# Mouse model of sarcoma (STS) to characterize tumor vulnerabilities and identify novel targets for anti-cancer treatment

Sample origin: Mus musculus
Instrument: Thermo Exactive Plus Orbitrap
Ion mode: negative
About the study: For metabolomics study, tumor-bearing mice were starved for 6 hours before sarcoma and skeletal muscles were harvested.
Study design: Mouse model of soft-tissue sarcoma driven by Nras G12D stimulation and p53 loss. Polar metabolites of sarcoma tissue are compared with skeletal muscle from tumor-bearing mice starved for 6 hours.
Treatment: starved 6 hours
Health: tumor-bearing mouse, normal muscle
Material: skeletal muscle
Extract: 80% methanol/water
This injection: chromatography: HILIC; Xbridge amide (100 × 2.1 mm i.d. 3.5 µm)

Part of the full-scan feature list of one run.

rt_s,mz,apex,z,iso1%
571,444.963,1.8e4,-,-
571,137.025,1.2e4,-,-
572,220.945,3.5e5,-,-
572,188.939,3.3e5,-,-
572,228.932,2.2e5,-,-
572,286.917,2.0e5,-,-
572,162.960,1.6e5,-,-
572,239.115,9.0e4,-,-
572,241.018,8.5e4,1,10
572,176.044,6.7e4,-,-
572,322.968,5.6e4,-,-
572,202.029,3.9e4,-,-
572,156.954,3.8e4,-,-
572,448.005,3.4e4,-,-
572,256.927,3.2e4,-,-
572,114.936,3.1e4,-,-
572,384.894,2.8e4,-,-
572,173.957,2.6e4,-,-
572,303.951,1.8e4,-,-
572,354.904,1.4e4,-,-
572,230.126,1.0e4,-,-
573,278.929,9.4e4,-,-
573,206.950,8.6e4,-,-
573,122.968,7.6e4,-,-
573,326.909,7.2e4,-,-
573,318.922,5.8e4,-,-
573,180.952,5.0e4,-,-
573,216.929,4.9e4,-,-
573,302.891,4.2e4,-,-
573,334.897,3.6e4,-,-
573,360.972,3.3e4,-,-
573,392.881,3.1e4,-,-
573,216.976,2.8e4,-,-
573,280.957,2.5e4,-,-
573,246.063,2.5e4,-,-
573,416.899,2.2e4,-,-
573,264.979,2.2e4,-,-
573,202.120,2.2e4,-,-
573,348.044,2.1e4,-,-
573,342.883,2.0e4,-,-
573,362.960,1.8e4,-,-
573,400.868,1.8e4,-,-
573,312.915,1.6e4,-,-
573,354.973,1.5e4,-,-
573,254.932,1.4e4,-,-
573,322.893,1.2e4,-,-
573,272.901,1.2e4,-,-
573,314.906,1.2e4,-,-
575,204.913,2.9e5,-,-
575,244.906,1.3e5,-,-
575,134.973,9.7e4,-,-
575,240.964,6.6e4,-,-
575,310.878,6.2e4,-,-
575,144.975,4.5e4,-,-
575,156.955,4.2e4,-,-
575,350.871,3.0e4,-,-
575,100.986,2.5e4,-,-
575,158.944,2.4e4,-,-
575,281.108,2.4e4,-,-
575,240.890,2.2e4,-,-
575,256.921,2.2e4,-,-
575,118.952,1.9e4,-,-
575,276.941,1.9e4,-,-
575,159.010,1.7e4,-,-
575,178.934,1.7e4,-,-
575,206.929,1.7e4,-,-
575,408.855,1.6e4,-,-
575,242.080,1.5e4,-,-
575,338.942,1.4e4,-,-
575,264.908,1.4e4,-,-
575,200.962,1.2e4,-,-
575,288.915,1.1e4,-,-
575,154.996,9.7e3,-,-
575,378.934,8.2e3,-,-
576,214.940,5.8e4,-,-
576,236.919,4.3e4,-,-
576,199.008,2.2e4,-,-
576,280.883,1.3e4,-,-
576,232.950,1.3e4,-,-
576,155.059,1.1e4,-,-
576,113.055,9.9e3,-,-
576,216.037,8.8e3,-,-
576,214.985,8.5e3,-,-
576,456.835,7.0e3,-,-
577,260.880,3.6e4,-,-
577,125.043,3.6e4,-,-
577,171.007,2.6e4,-,-
577,172.929,2.5e4,-,-
577,416.842,2.2e4,-,-
577,206.911,2.0e4,-,-
577,179.056,1.4e4,-,-
577,196.929,1.3e4,-,-
577,272.970,1.1e4,-,-
577,238.901,1.0e4,-,-
577,188.966,9.2e3,-,-
577,424.829,8.5e3,-,-
577,347.059,8.3e3,-,-
577,246.904,7.7e3,-,-
577,198.918,6.5e3,-,-
577,241.060,6.5e3,-,-
577,232.903,6.0e3,-,-
579,426.023,1.2e5,1,13
579,220.887,8.7e4,-,-
579,114.980,6.4e4,-,-
579,145.062,3.3e4,-,-
579,194.947,3.0e4,-,-
579,198.963,2.8e4,-,-
579,366.845,1.6e4,-,-
579,168.078,1.6e4,-,-
579,254.959,1.5e4,-,-
579,432.816,1.5e4,-,-
579,201.016,1.3e4,-,-
579,314.980,1.3e4,-,-
579,222.886,1.3e4,-,-
579,384.996,9.5e3,-,-
579,111.069,8.4e3,-,-
579,472.809,7.6e3,-,-
579,199.002,7.3e3,-,-
579,276.985,7.2e3,-,-
579,118.041,6.0e3,-,-
580,116.960,4.4e4,-,-
580,138.942,4.0e4,-,-
580,134.926,1.2e4,-,-
580,174.918,1.1e4,-,-
580,146.046,1.1e4,-,-
580,382.819,1.0e4,-,-
580,296.931,9.1e3,-,-
580,230.914,8.4e3,-,-
580,174.985,6.1e3,-,-
581,124.007,2.5e5,-,-
581,160.949,5.0e4,-,-
581,192.958,4.9e4,-,-
581,158.970,3.0e4,-,-
581,326.852,2.6e4,-,-
581,168.991,1.0e4,-,-
581,114.926,9.3e3,-,-
583,150.947,3.3e4,-,-
583,182.931,6.4e3,-,-
584,184.986,2.4e4,-,-
584,255.075,1.7e4,-,-
584,192.018,1.2e4,-,-
584,236.861,1.1e4,-,-
584,442.018,9.5e3,-,-
584,276.854,8.5e3,-,-
584,154.916,7.2e3,-,-
584,154.975,7.2e3,-,-
584,213.144,7.0e3,-,-
586,113.025,3.1e4,-,-
586,625.189,3.0e4,-,-
586,256.938,2.1e4,-,-
586,214.928,1.3e4,-,-
586,342.826,1.2e4,-,-
586,111.009,1.2e4,-,-
586,256.864,7.2e3,-,-
587,174.947,5.4e4,-,-
587,356.104,2.4e4,-,-
587,305.069,9.0e3,-,-
587,448.790,8.9e3,-,-
587,280.900,8.0e3,-,-
587,296.857,7.0e3,-,-
589,338.989,1.0e5,1,8
590,148.044,7.0e3,-,-
592,130.062,2.0e4,-,-
592,176.936,1.8e4,-,-
592,296.083,1.8e4,-,-
592,194.937,1.6e4,-,-
593,346.057,7.2e4,-,-
593,191.020,4.1e4,-,-
593,505.989,1.5e4,-,-
593,238.889,9.0e3,-,-
593,172.917,8.1e3,-,-
593,307.151,6.4e3,-,-
593,238.943,6.0e3,-,-
594,260.026,1.8e4,-,-
594,306.077,1.4e4,-,-
596,261.028,7.2e3,-,-
600,232.976,4.3e4,-,-
600,410.825,7.0e3,-,-
602,236.948,7.7e3,-,-
602,106.041,6.5e3,-,-
603,201.033,1.1e4,-,-
603,183.054,6.9e3,-,-
605,132.982,1.2e5,-,-
605,141.011,2.2e4,-,-
605,134.961,7.2e3,-,-
605,190.965,7.1e3,-,-
605,125.011,6.3e3,-,-
607,210.959,1.6e4,-,-
607,201.018,1.1e4,-,-
607,211.084,7.9e3,-,-
611,252.970,2.6e4,-,-
611,201.016,1.3e4,-,-
613,196.038,1.0e4,-,-
614,359.160,6.1e4,1,11
614,285.123,1.6e4,-,-
614,214.049,1.5e4,-,-
614,361.139,1.1e4,-,-
614,344.854,6.7e3,-,-
614,400.869,6.2e3,-,-
617,219.135,1.1e4,-,-
619,328.879,7.2e3,-,-
619,394.851,7.2e3,-,-
619,304.919,6.1e3,-,-
619,192.920,6.0e3,-,-
621,334.897,1.2e4,-,-
621,168.949,1.2e4,-,-
624,262.908,6.7e3,-,-
625,304.188,1.8e5,1,14
625,244.167,4.0e4,1,13
625,201.088,1.6e4,-,-
625,306.167,1.3e4,-,-
625,157.098,6.9e3,-,-
625,196.979,6.3e3,-,-
627,230.151,2.1e5,1,12
627,201.136,6.1e4,1,9
627,141.012,1.6e4,-,-
627,290.173,7.9e3,-,-
627,342.144,5.9e3,-,-
628,415.257,3.0e4,1,22
628,141.012,1.8e4,-,-
628,296.162,8.5e3,-,-
628,214.120,7.4e3,-,-
630,216.136,3.1e5,1,10
630,202.120,1.3e5,1,9
630,209.091,7.7e3,-,-
630,211.107,6.1e3,-,-
631,189.125,1.2e5,1,9
631,157.995,9.1e3,-,-
633,241.117,1.1e4,-,-
633,121.014,7.2e3,-,-
633,253.131,7.0e3,-,-
635,265.057,2.5e4,-,-
635,245.099,1.9e4,-,-
635,327.202,1.1e4,-,-
635,245.055,1.0e4,-,-
635,258.157,1.0e4,-,-
635,287.039,9.7e3,-,-
635,201.065,9.0e3,-,-
635,357.028,8.4e3,-,-
635,263.068,8.2e3,-,-
635,307.029,7.5e3,-,-
635,267.037,7.3e3,-,-
637,227.102,2.0e5,1,9
637,313.186,1.4e5,1,13
637,185.091,7.4e4,1,7
637,145.103,5.1e4,-,-
637,145.092,4.8e4,-,-
637,229.081,3.8e4,-,-
637,143.083,3.5e4,-,-
637,199.070,2.2e4,-,-
637,303.088,2.0e4,-,-
637,181.060,1.8e4,-,-
637,219.067,1.7e4,-,-
637,267.094,1.5e4,-,-
637,329.160,1.3e4,-,-
637,299.171,1.1e4,-,-
637,145.156,8.0e3,-,-
637,251.063,7.9e3,-,-
637,373.001,7.0e3,-,-
638,247.167,3.8e4,1,10
638,243.076,2.4e4,-,-
638,203.089,1.4e4,-,-
638,244.142,1.3e4,-,-
638,128.072,1.2e4,-,-
638,291.055,1.1e4,-,-
640,115.004,3.4e4,-,-
640,287.110,3.3e4,1,15
640,203.057,2.3e4,-,-
640,213.086,2.2e4,-,-
640,261.077,1.9e4,-,-
640,141.067,8.4e3,-,-
640,175.061,7.7e3,-,-
640,242.126,6.7e3,-,-
641,155.010,7.1e4,-,-
641,173.129,3.4e4,-,-
641,161.093,2.6e4,-,-
641,168.981,1.6e4,-,-
641,293.176,1.6e4,1,22
641,309.171,1.3e4,-,-
641,176.949,1.3e4,-,-
641,135.030,9.0e3,-,-
641,239.040,8.9e3,-,-
641,325.162,6.6e3,-,-
641,308.187,6.0e3,-,-
643,133.014,3.0e5,1,5
643,323.147,1.1e5,1,13
643,230.076,8.8e4,1,6
643,111.020,8.0e4,1,5
643,341.193,4.9e4,1,16
643,258.171,4.1e4,-,-
643,196.994,3.3e4,-,-
643,319.064,3.0e4,-,-
643,145.106,2.3e4,-,-
643,128.035,1.5e4,-,-
643,184.995,1.2e4,-,-
643,147.030,1.2e4,-,-
643,165.041,1.1e4,-,-
643,173.115,9.6e3,-,-
643,313.090,8.8e3,-,-
643,317.025,6.5e3,-,-
643,243.082,5.9e3,-,-
643,363.174,5.9e3,-,-
644,166.984,2.5e5,-,-
644,195.086,1.0e5,1,10
644,255.108,8.8e4,1,10
644,178.060,5.7e4,-,-
644,114.936,4.0e4,-,-
644,345.215,3.8e4,1,17
644,187.120,3.3e4,-,-
644,167.984,3.0e4,-,-
644,211.061,2.1e4,-,-
644,195.051,1.9e4,-,-
644,327.182,1.7e4,1,19
644,369.199,1.7e4,-,-
644,129.019,1.4e4,-,-
644,485.200,1.2e4,-,-
644,240.001,1.2e4,-,-
644,147.066,1.1e4,-,-
644,119.035,1.1e4,-,-
644,229.062,9.7e3,-,-
644,241.092,9.3e3,-,-
644,161.046,8.4e3,-,-
644,132.080,8.3e3,-,-
644,145.040,8.2e3,-,-
644,194.034,7.4e3,-,-
644,160.912,6.6e3,-,-
645,156.078,1.0e5,1,6
645,174.102,4.5e4,1,7
645,258.082,2.5e4,-,-
645,174.954,1.8e4,-,-
645,271.082,1.8e4,-,-
645,293.064,1.8e4,-,-
645,331.094,1.3e4,-,-
645,148.973,1.1e4,-,-
645,271.073,1.1e4,-,-
645,145.108,1.0e4,-,-
645,187.062,9.1e3,-,-
645,125.036,8.9e3,-,-
645,236.916,7.1e3,-,-
645,105.019,6.2e3,-,-
647,301.051,1.6e4,-,-
647,277.090,9.8e3,-,-
647,231.063,7.1e3,-,-
648,235.079,1.8e4,-,-
648,173.098,1.6e4,-,-
648,315.117,1.6e4,-,-
648,150.042,9.3e3,-,-
648,178.945,7.1e3,-,-
648,232.925,6.5e3,-,-
660,270.003,1.0e4,-,-
666,201.016,1.6e4,-,-
685,201.018,1.9e4,-,-
694,141.012,9.9e3,-,-
702,119.017,6.7e4,-,-
721,201.016,1.9e4,-,-
724,119.017,6.1e4,-,-
730,325.185,1.2e4,-,-
730,311.169,1.1e4,-,-
742,119.017,5.8e4,-,-
